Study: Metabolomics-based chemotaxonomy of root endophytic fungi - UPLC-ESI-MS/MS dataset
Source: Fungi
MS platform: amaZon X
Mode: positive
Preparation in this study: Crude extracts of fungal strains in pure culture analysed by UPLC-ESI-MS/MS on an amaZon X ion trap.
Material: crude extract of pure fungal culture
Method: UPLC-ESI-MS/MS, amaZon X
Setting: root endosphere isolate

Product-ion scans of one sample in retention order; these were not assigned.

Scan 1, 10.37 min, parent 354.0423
{"mzs": [200.0368,201.0343,292.1813,335.2216,282.1102,214.0558,227.9865,336.2786,293.0997,214.9883,336.0382,187.9946,317.1884,334.0723,337.1284,201.9850,215.9987,241.9785], "intensities": [100,13,13,6,4,4,3,3,2,2,2,2,2,1,1,1,1,1]}

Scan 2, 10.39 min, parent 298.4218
{"mzs": [280.0150,221.1060,179.9802,102.0911,279.2711,281.0841,278.1797,266.0611,260.0883,163.2092,196.9931,151.0841,253.1780,234.1781,261.0052,235.1154,241.0220,111.1470], "intensities": [100,53,46,36,23,14,12,9,8,7,7,6,5,5,5,4,4,4]}

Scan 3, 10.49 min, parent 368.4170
{"mzs": [350.1563,200.0435,351.1422,228.0518,242.0793,280.0543,284.1097,214.0145,201.0946,266.0876,256.1060,188.0490,240.0438,228.9619,352.1545,216.0958,293.9638,232.0103], "intensities": [100,36,26,18,10,6,6,5,4,4,4,2,2,2,2,1,1,1]}

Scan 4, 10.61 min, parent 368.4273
{"mzs": [350.1600,200.0368,351.1713,228.0491,242.0835,280.0695,284.0935,201.0404,214.0797,256.1708,229.0951,188.1013,266.1350,285.1496,240.0486], "intensities": [100,28,25,18,10,7,5,4,4,3,2,2,2,1,1]}

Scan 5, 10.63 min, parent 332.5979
{"mzs": [240.2436,313.2717,189.0219,289.1134,271.1736], "intensities": [100,11,6,3,2]}

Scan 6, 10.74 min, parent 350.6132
{"mzs": [200.0393,280.0960,214.0271,228.0727,281.0366,268.0833,201.0492,266.0181,242.0786,254.1052,188.0528,294.0857,215.0258,226.0037,270.9926,348.2759,161.1959,282.1367], "intensities": [100,62,35,30,13,13,13,12,7,6,5,4,4,3,3,3,3,2]}

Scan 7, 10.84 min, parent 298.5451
{"mzs": [280.0359,279.2273,180.0189,183.0911,263.2677,180.9816,260.1607,281.0540,262.2435,251.2056,179.1155,261.2294,148.0751,182.0532,121.1155,152.9142,257.1152,186.1469], "intensities": [100,47,36,31,10,10,6,6,5,5,5,4,4,4,4,4,3,3]}

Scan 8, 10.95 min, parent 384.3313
{"mzs": [366.1501,216.0172,367.1392,244.0503,258.0967,230.0264,296.0558,217.0336,272.0272,300.0366,282.0712,245.0364,256.0104,270.0779,301.0203,297.0297], "intensities": [100,41,21,18,12,7,6,5,5,5,4,3,2,2,1,1]}

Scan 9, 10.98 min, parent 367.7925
{"mzs": [296.0751,216.0464,230.0801,244.0397,282.0554,297.0513,217.0433,284.1475,350.1820,231.0442,270.0703,258.0609,272.1057,310.0440,286.0757,204.0554,245.0455,200.0460], "intensities": [100,77,60,25,16,16,13,12,8,8,6,6,5,5,5,4,4,4]}

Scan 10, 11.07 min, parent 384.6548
{"mzs": [366.1519,368.1854,216.0448,350.1560,367.1136,230.0924,244.0210,258.0495,296.0784,272.0629,300.1151,280.1562,216.9784,270.0284,268.0964,340.1455,245.0130,218.0374], "intensities": [100,46,35,27,26,9,9,9,7,6,6,5,4,3,2,2,2,2]}

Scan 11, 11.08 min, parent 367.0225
{"mzs": [350.1270,296.0906,230.0150,216.0275,200.0337,232.0467,280.0423,244.0888,284.0588,214.0733,250.0559,256.0408,297.0334,217.0700,265.9843,298.0653,188.1405,228.0972], "intensities": [100,64,54,45,24,23,19,19,18,16,14,13,10,10,9,9,8,7]}

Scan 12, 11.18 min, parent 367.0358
{"mzs": [296.0536,216.0394,230.0440,350.1675,297.0639,244.0374,200.0393,282.0529,284.1177,280.1067,217.0300,231.0398,232.0409,272.1143,242.0632,348.1370,228.1564,258.0539], "intensities": [100,92,64,49,25,25,18,17,14,13,13,10,10,7,7,7,7,6]}
